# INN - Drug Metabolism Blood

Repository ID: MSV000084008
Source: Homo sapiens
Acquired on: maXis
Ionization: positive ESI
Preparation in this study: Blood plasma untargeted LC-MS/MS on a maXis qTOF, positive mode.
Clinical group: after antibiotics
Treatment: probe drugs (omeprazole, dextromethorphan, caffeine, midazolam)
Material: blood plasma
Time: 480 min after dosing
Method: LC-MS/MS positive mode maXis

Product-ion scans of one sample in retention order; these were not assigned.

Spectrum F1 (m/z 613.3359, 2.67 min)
189.019:12 190.890:10 192.958:11 210.055:8 232.987:8 383.971:8 439.085:11 440.087:13 441.115:11 465.936:12 466.837:8 475.913:11 484.910:8 496.817:9 503.061:13 513.164:12 535.149:19 538.170:9 553.025:9 588.786:14 610.177:10 613.342:100

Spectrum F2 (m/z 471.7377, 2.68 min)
89.058:60 192.084:43 195.144:32 218.949:40 230.909:36 267.026:38 275.173:48 291.157:35 295.030:33 297.171:40 304.946:31 320.992:65 335.119:31 341.938:38 356.768:43 364.913:33 370.835:42 373.462:41 390.823:35 429.036:42 453.334:100 454.349:52

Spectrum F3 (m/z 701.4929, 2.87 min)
389.100:7 435.048:5 481.025:5 510.061:5 514.838:6 623.819:6 640.493:4 644.013:100 645.023:5 701.496:58

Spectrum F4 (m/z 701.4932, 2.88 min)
274.086:5 343.110:5 505.973:5 520.801:5 538.738:6 559.304:5 562.746:7 570.874:4 582.848:5 591.557:6 605.074:4 639.100:5 639.984:4 644.010:100 645.012:12 699.322:5 701.498:49

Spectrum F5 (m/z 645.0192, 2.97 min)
87.047:80 160.038:49 336.904:34 429.143:56 440.813:44 464.893:48 478.493:38 480.888:52 488.219:92 517.001:51 532.948:31 539.937:59 540.069:38 542.907:43 564.159:48 622.028:36 625.133:52 635.499:44 639.310:41 645.013:100

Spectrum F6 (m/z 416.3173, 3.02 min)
135.119:5 151.073:5 208.935:2 209.124:3 214.917:2 230.096:4 233.118:4 250.839:4 270.883:3 299.045:3 299.137:19 302.005:4 313.038:5 338.146:4 351.104:6 352.938:4 356.105:4 361.144:2 378.148:5 383.150:3 413.922:3 416.314:100

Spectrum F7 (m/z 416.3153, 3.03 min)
189.122:11 210.939:8 255.131:11 258.935:4 269.072:5 271.142:7 283.126:8 298.960:8 299.141:33 300.148:9 323.912:7 349.003:6 355.016:7 355.114:5 366.974:9 370.963:8 391.076:6 395.062:6 400.900:7 412.317:6 416.312:100

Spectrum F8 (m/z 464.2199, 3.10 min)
87.099:12 141.016:7 198.917:9 199.126:7 203.073:8 234.987:7 242.902:10 267.217:12 288.151:10 289.165:14 297.122:36 311.928:9 317.150:11 321.017:7 331.164:7 366.952:10 393.055:7 405.191:8 410.960:7 431.985:9 436.932:7 464.214:100

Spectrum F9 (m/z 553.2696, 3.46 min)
81.071:14 121.099:13 135.120:10 166.909:10 187.074:9 189.167:10 191.082:9 305.194:9 323.200:17 341.143:24 341.209:100 342.113:11 342.217:17 343.222:35 344.235:10 352.134:10 377.228:11 394.818:9 400.429:12 417.950:9 454.286:16 494.039:11

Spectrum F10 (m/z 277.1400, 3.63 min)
82.943:9 127.074:6 154.044:6 195.000:11 218.991:9 230.953:5 258.093:16 258.940:8 261.145:5 266.329:8 277.141:100

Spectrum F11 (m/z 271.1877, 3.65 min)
90.055:7 99.086:6 122.102:9 201.058:8 255.170:5 264.974:5 269.146:4 271.189:100

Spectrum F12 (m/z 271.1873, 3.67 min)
165.857:16 171.041:10 173.056:8 174.167:13 188.155:13 196.141:13 201.056:8 230.972:7 248.126:9 271.187:100

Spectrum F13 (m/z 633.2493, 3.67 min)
80.950:8 205.102:9 238.114:8 241.127:8 254.091:12 255.112:13 255.147:8 283.104:10 298.092:7 299.102:11 299.136:54 300.146:14 301.116:17 310.854:7 326.116:8 425.146:7 427.152:12 478.822:8 482.792:9 504.928:7 511.235:8 633.251:100

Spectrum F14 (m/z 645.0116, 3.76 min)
80.948:42 164.924:48 312.866:53 346.743:52 364.900:50 381.147:48 391.807:53 412.322:52 428.141:38 487.223:42 494.751:47 529.159:47 532.359:50 541.265:45 564.910:42 570.231:45 573.078:48 575.014:50 578.086:75 584.847:50 600.797:55 645.002:100

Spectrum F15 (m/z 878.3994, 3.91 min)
308.126:100 309.128:20 326.135:10 593.267:21 594.271:8

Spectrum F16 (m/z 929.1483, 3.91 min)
132.989:9 214.938:10 308.125:68 309.120:8 311.218:8 326.136:10 504.842:6 512.968:8 559.037:8 628.753:8 644.005:100 645.025:10 680.995:10 690.966:8 728.362:8 745.131:8 770.765:7 780.732:8 789.189:6 842.849:7 864.430:10 910.609:23

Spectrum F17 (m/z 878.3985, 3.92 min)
308.126:100 309.129:23 326.139:9 593.264:23 594.268:10

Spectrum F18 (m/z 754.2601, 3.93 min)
251.097:5 286.132:8 286.186:7 298.890:5 299.136:84 300.141:25 317.096:9 365.313:6 389.853:5 438.110:6 450.119:18 451.128:9 456.115:5 461.211:5 468.121:16 501.342:5 571.717:5 584.262:100 585.267:35 586.274:11 739.244:11 754.264:11

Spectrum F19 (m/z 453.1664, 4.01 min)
139.033:8 187.147:12 254.916:7 274.924:8 311.188:10 337.015:12 359.136:8 368.101:8 374.732:5 390.981:6 453.165:100

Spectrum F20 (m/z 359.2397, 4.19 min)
119.072:8 175.032:9 220.942:13 230.908:19 249.257:8 274.972:8 280.952:14 299.190:11 300.842:11 301.170:5 316.749:9 316.848:8 318.122:11 341.260:13 345.065:10 357.277:6 359.244:100

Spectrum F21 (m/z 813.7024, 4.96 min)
140.958:5 166.064:9 183.963:8 184.073:100 184.122:6 185.073:4 255.989:5 258.817:4 377.005:4 411.138:5 484.223:6 486.970:5 588.902:4 600.711:7 674.196:4 757.119:5 791.010:5 809.647:4 811.670:10

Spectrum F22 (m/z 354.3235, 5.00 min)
75.027:12 82.075:10 101.058:8 113.075:7 129.074:11 131.085:7 147.085:14 147.120:8 179.149:10 186.005:10 251.277:9 271.236:7 295.290:10 304.114:7 313.255:7 313.290:22 314.293:11 331.304:100 332.308:41 349.248:7 349.319:9 354.321:82

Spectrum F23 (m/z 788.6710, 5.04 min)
183.841:4 184.073:100 185.082:9 195.094:5 300.143:5 480.933:5 521.092:4 687.630:4 785.655:8 788.674:18

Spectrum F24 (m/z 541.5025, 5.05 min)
198.856:7 211.205:7 212.157:9 220.178:8 225.114:9 227.123:7 251.278:6 273.171:7 279.092:8 282.231:5 289.221:6 311.295:12 351.287:7 391.201:8 457.808:6 483.310:7 501.332:5 516.481:6 541.500:100

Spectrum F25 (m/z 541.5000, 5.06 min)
107.965:9 137.131:11 215.040:9 239.132:6 256.260:15 269.875:8 285.300:10 287.129:9 311.147:6 311.368:7 314.840:10 344.764:9 407.422:10 426.310:14 479.862:8 485.094:8 508.732:6 521.997:7 523.494:12 524.505:8 538.012:7 541.503:100

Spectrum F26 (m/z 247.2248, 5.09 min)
124.087:100 125.090:6 148.089:6 150.055:8 151.097:5 170.945:5 185.126:16 189.113:7 203.141:14 207.142:7 212.146:10

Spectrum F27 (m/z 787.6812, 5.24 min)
86.096:6 184.073:100 185.078:9 298.990:4 302.816:5 508.950:5 717.394:5 743.059:4 785.651:8

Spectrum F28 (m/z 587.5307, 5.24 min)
133.081:67 140.904:100 165.015:75 177.131:78 265.215:67 299.144:75 314.755:67 334.121:81 386.376:81 389.971:72 421.293:94 432.129:92 441.326:83 448.126:69 463.222:75 514.716:72 523.116:78 544.400:75 550.037:75 550.327:100 555.419:81 584.487:69

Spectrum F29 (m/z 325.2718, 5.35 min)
80.950:9 83.087:22 90.977:16 92.910:14 152.110:8 153.051:8 183.949:10 184.890:9 191.082:8 210.089:11 239.073:8 243.887:16 261.891:14 263.900:15 268.077:8 279.911:16 281.110:10 303.270:9 310.278:10 323.145:11 323.221:9 325.274:100

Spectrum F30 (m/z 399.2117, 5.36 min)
80.949:60 161.092:44 184.071:53 196.863:46 209.074:67 220.180:56 267.120:67 274.069:47 302.120:54 313.151:44 329.812:35 339.136:53 341.134:47 348.995:95 351.841:54 356.292:49 367.992:65 368.761:49 377.244:40 377.280:68 379.322:100 397.251:51
